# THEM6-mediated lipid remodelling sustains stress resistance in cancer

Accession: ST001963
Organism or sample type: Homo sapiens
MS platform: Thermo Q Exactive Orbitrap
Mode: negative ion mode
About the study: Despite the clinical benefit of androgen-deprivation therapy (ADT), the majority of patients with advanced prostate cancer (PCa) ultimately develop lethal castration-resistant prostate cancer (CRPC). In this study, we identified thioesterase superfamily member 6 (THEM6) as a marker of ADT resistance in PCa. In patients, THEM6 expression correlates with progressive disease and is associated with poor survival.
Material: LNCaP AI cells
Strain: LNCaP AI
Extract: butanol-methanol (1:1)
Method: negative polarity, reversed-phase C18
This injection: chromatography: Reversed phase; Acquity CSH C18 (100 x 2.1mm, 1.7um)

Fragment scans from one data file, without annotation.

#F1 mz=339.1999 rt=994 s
[339.1998,100]  [302.8705,3]  [200.9224,4]  [196.8560,3]  [183.0123,3]  [177.0977,2]  [176.8103,3]  [96.9699,3]
[87.0786,2]  [78.9589,4]  [75.9331,3]

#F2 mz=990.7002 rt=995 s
[932.0449,34]  [709.3317,27]  [598.7893,100]  [580.7759,43]  [547.1426,26]  [310.7300,26]  [216.9289,22]  [194.9456,31]
[96.9694,28]

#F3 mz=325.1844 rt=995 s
[325.1844,100]  [308.8822,1]  [301.3750,1]  [263.1639,1]  [183.0124,1]  [60.0647,1]

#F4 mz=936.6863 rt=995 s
[777.0275,67]  [748.6500,61]  [704.7094,89]  [686.7028,100]  [668.6871,86]  [650.6766,70]  [440.8331,53]  [117.0338,49]
[96.9699,50]

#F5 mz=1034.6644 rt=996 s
[989.0787,71]  [815.6739,79]  [686.6964,100]  [158.8208,61]  [138.1560,50]  [96.9695,95]  [78.9587,56]

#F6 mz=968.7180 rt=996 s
[576.8041,100]  [550.3334,23]  [530.8707,21]  [350.8491,19]  [194.9465,31]  [176.9349,19]  [96.9695,30]  [94.0410,19]
[78.9587,17]  [69.9494,15]

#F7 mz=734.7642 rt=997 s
[302.0549,10]  [292.2327,12]  [216.9276,11]  [201.0308,10]  [198.9178,19]  [194.9464,13]  [176.9362,23]  [113.9561,9]
[102.1257,9]  [96.9695,100]  [79.9109,8]  [78.9590,10]  [75.8771,8]  [73.0820,8]  [68.9302,8]

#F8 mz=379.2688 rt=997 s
[152.5818,100]  [140.7472,85]  [139.0075,100]  [112.8361,89]  [106.9411,86]  [90.2906,98]  [68.9405,89]  [57.8498,77]
[51.5871,87]  [50.2643,83]

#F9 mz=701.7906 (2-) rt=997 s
[1273.5210,20]  [816.7258,30]  [718.7474,67]  [698.1246,17]  [664.7166,21]  [602.7579,21]  [331.4962,14]  [264.1799,16]
[194.9472,100]  [184.3737,19]  [176.9357,64]  [156.4051,14]  [114.3719,15]  [113.0730,15]  [96.9697,70]

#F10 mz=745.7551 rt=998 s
[652.7452,13]  [567.8958,13]  [307.2773,13]  [216.9284,13]  [198.9180,49]  [176.9365,24]  [96.9695,100]

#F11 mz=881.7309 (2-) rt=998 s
[1654.9872,51]  [1399.6519,41]  [1396.5491,39]  [1078.6461,41]  [980.6431,60]  [962.6394,38]  [864.6521,41]  [738.2090,33]
[587.7983,33]  [546.2979,28]  [403.3379,30]  [401.0717,27]  [216.9287,48]  [198.9189,25]  [194.9470,100]  [183.4030,19]
[180.7942,20]  [176.9354,39]  [160.2120,23]  [152.1400,22]  [124.9802,18]

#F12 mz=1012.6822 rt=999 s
[901.5901,75]  [774.0474,63]  [718.7433,82]  [700.7384,70]  [673.7018,68]  [666.7709,63]  [651.1760,60]  [566.7369,97]
[132.9693,58]  [118.8686,68]  [96.9696,100]  [78.9584,67]

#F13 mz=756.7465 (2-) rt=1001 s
[1478.3287,79]  [1203.2760,77]  [1120.2141,78]  [955.7238,84]  [856.8037,74]  [547.8581,70]  [438.8650,62]  [383.0795,65]
[284.3009,74]  [262.5330,68]  [226.0436,56]  [216.9289,93]  [198.9175,100]  [128.1022,66]  [113.4569,52]  [108.0467,57]

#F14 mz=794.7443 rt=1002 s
[598.7902,28]  [580.7813,61]  [562.7656,70]  [544.7554,100]  [526.7478,78]  [482.7915,23]  [464.7875,39]  [442.8125,20]
[261.0891,18]  [198.9173,22]  [194.9469,20]  [178.1034,17]  [96.9696,94]  [78.9588,25]

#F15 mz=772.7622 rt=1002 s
[578.9565,9]  [576.8043,30]  [558.7942,32]  [540.7813,11]  [519.2954,10]  [478.8280,84]  [460.8196,75]  [442.8081,100]
[424.7950,35]  [420.8238,16]  [318.8776,17]  [252.2121,8]  [194.9465,31]  [176.9360,33]  [96.9694,54]  [78.9585,8]
[59.0494,6]  [53.9551,7]

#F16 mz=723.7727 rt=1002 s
[503.0658,12]  [449.4910,11]  [342.1245,11]  [216.9297,18]  [194.9469,20]  [176.9362,47]  [96.9695,100]  [78.9587,12]

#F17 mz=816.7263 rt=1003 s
[664.7195,40]  [602.7618,23]  [584.7511,39]  [566.7373,100]  [548.7300,26]  [366.0160,20]  [334.1739,21]  [295.8682,20]
[182.0309,20]  [119.9221,20]  [96.9695,91]

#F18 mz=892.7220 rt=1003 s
[598.7922,81]  [580.7788,43]  [562.7660,28]  [544.7526,76]  [526.7441,31]  [194.9458,31]  [176.9359,33]  [154.0218,18]
[96.9695,100]

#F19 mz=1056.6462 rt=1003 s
[744.7016,84]  [690.6680,97]  [533.8546,100]  [375.1644,92]  [303.2404,83]  [281.3315,86]

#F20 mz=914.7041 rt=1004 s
[700.7363,27]  [602.7615,46]  [584.7496,37]  [572.6601,24]  [566.7355,98]  [281.0173,22]  [96.9696,100]  [87.9031,20]
[78.9588,31]

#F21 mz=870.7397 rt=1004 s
[576.8026,52]  [478.8273,63]  [460.8171,57]  [442.8069,100]  [214.9306,32]  [208.9259,25]  [194.9478,61]  [193.1208,28]
[176.9360,68]  [96.9695,54]

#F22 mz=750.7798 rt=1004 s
[533.4644,12]  [533.3860,13]  [456.8455,100]  [438.8359,50]  [420.8230,39]  [339.2436,10]  [318.8769,10]  [316.6641,11]
[232.2490,10]  [216.9280,24]  [194.9473,24]  [96.9695,43]  [82.8682,9]  [78.0540,9]  [63.0252,8]  [52.9846,8]

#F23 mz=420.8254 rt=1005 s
[301.9423,71]  [209.2179,77]  [175.0829,74]  [91.8978,71]  [80.9649,100]

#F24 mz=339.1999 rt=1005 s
[339.2000,100]  [337.2265,3]  [316.7906,3]  [302.8721,5]  [232.8779,3]  [200.9221,5]  [198.9183,4]  [98.9737,3]
[96.9695,4]  [76.9337,3]

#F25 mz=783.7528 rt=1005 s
[721.1379,20]  [701.9701,15]  [473.7155,15]  [330.2829,17]  [327.8913,15]  [194.9470,15]  [176.9367,27]  [96.9696,100]

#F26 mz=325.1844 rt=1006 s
[325.1844,100]  [244.8676,1]  [184.1847,1]  [183.0123,1]  [121.8785,1]  [94.8968,1]

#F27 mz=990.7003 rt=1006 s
[989.1208,33]  [598.7875,100]  [586.6953,30]  [562.7614,32]  [233.8934,27]  [216.9284,25]  [198.9176,33]  [187.9927,27]
[176.9360,30]  [115.9100,26]  [96.9694,48]

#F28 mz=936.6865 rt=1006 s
[692.2277,70]  [686.6942,100]  [587.5561,73]  [446.1389,59]  [406.8233,57]  [322.7472,52]  [272.1143,56]  [140.8508,57]

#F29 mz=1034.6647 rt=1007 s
[999.9912,47]  [722.7039,67]  [704.7069,100]  [532.9796,48]  [463.7257,48]  [351.9727,45]  [217.1147,46]  [210.0413,46]
[208.1718,43]  [141.0315,41]  [139.8848,44]

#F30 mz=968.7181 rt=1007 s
[919.2742,86]  [714.9234,80]  [615.2509,75]  [576.8055,86]  [460.8101,76]  [357.8701,84]  [255.1306,77]  [215.9378,67]
[194.9464,100]  [189.9120,60]  [176.9370,65]  [149.8274,66]  [124.9813,74]  [124.0320,68]  [70.9331,53]

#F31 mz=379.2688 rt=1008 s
[350.9781,100]  [249.8429,77]  [55.0525,66]  [53.0579,56]

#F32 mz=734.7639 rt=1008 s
[552.7115,17]  [532.9358,20]  [220.9879,15]  [216.9278,17]  [198.9180,28]  [194.9465,54]  [192.8038,15]  [176.9359,58]
[159.9905,13]  [96.9696,100]  [78.9586,26]  [65.9330,14]

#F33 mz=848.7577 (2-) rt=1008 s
[816.7289,19]  [456.8450,100]  [438.8369,53]  [420.8264,21]  [217.0564,8]  [215.4771,8]  [194.9455,18]  [162.9828,6]
[153.3652,7]  [116.9291,6]

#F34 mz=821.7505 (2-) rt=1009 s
[958.6628,100]  [860.6926,47]  [580.7684,22]  [555.6773,26]  [553.4118,25]  [535.6776,29]  [503.6659,22]  [453.8423,26]
[406.2734,22]  [355.7993,21]  [241.2772,19]  [234.1819,18]  [216.3268,17]  [210.9402,19]  [194.9458,57]  [176.9360,44]
[170.6019,15]  [158.8182,16]

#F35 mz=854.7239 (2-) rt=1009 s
[670.7938,93]  [591.7720,82]  [350.9053,68]  [299.8955,64]  [252.6532,59]  [216.9285,92]  [194.9468,100]  [176.9351,73]
[143.0106,44]

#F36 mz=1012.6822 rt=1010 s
[867.4981,92]  [637.0990,65]  [620.7683,100]  [584.7474,71]  [483.5509,58]  [375.8127,60]  [351.3474,56]  [285.9077,55]
[284.9651,58]  [214.1486,68]  [96.9694,86]

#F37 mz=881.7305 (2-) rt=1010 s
[1755.5103,70]  [812.0184,83]  [631.9155,67]  [245.7360,42]  [236.5972,47]  [194.9474,100]  [193.1091,48]  [176.9361,74]
[172.0524,43]  [152.8198,33]  [143.4742,36]

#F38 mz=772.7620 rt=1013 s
[709.9899,9]  [576.8063,43]  [522.7725,12]  [478.8293,58]  [461.9509,9]  [460.8161,84]  [442.8089,100]  [424.7942,62]
[411.6602,9]  [318.8746,10]  [216.9281,19]  [194.9464,36]  [176.9358,11]  [96.9697,42]  [75.0728,8]

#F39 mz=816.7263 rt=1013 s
[697.1780,28]  [602.7602,40]  [584.7508,98]  [566.7355,44]  [404.2614,25]  [345.9441,26]  [305.9340,30]  [96.9696,100]
[78.9584,29]  [68.0687,21]

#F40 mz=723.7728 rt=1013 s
[550.2911,15]  [315.7602,18]  [293.9626,17]  [222.9032,16]  [194.9470,56]  [176.9359,35]  [105.9505,15]  [98.8883,16]
[96.9695,100]

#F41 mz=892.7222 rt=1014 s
[639.3484,18]  [598.7870,77]  [544.7563,100]  [539.2108,20]  [526.7392,26]  [388.6880,19]  [290.9942,19]  [268.2713,17]
[198.9178,21]  [176.9375,19]  [133.0814,16]  [96.9694,70]  [93.0398,16]  [78.9591,17]  [70.1016,17]

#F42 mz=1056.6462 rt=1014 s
[799.6981,88]  [762.6984,86]  [744.6995,100]  [137.9956,73]

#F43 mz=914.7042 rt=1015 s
[710.3373,47]  [682.7247,100]  [620.7687,69]  [604.1768,55]  [602.7610,75]  [584.7469,97]  [566.7380,90]  [552.6401,42]
[454.6719,41]  [442.2837,42]  [316.1820,41]  [194.9464,48]  [96.9697,57]

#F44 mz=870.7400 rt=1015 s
[852.2220,31]  [576.8103,52]  [478.8293,41]  [460.8227,100]  [442.8062,47]  [424.7984,34]  [409.7133,30]  [194.9463,42]
[176.9364,34]  [108.9790,27]  [96.9697,54]

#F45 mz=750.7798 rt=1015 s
[682.4080,13]  [492.3021,10]  [456.8469,100]  [438.8333,39]  [420.8261,58]  [402.8150,15]  [366.2096,10]  [318.8752,12]
[216.9294,11]  [198.9183,10]  [194.9467,49]  [154.8083,9]  [96.9695,40]  [92.0641,10]

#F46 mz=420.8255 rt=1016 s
[400.0818,22]  [300.8661,32]  [80.9648,100]  [61.9875,21]

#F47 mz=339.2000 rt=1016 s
[339.1998,100]  [271.9058,3]  [235.2567,2]  [218.9336,3]  [200.9227,4]  [165.9966,3]  [98.9555,2]  [96.9695,4]
[89.0054,2]  [82.0097,3]  [55.9028,2]  [52.9970,2]

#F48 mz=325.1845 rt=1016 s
[325.1844,100]  [183.0117,1]  [113.1472,1]

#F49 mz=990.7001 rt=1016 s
[744.5503,29]  [598.7897,100]  [580.7856,32]  [544.7604,50]  [285.3579,26]  [96.9699,27]

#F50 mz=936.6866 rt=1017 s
[668.6832,100]  [614.2801,62]  [533.6478,61]  [434.8348,63]  [214.7725,55]  [208.1604,55]  [198.9173,61]  [109.0370,64]
[96.9696,70]

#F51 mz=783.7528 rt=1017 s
[756.1174,18]  [322.1137,17]  [275.7883,16]  [194.9464,32]  [176.9362,33]  [119.8829,13]  [96.9697,100]
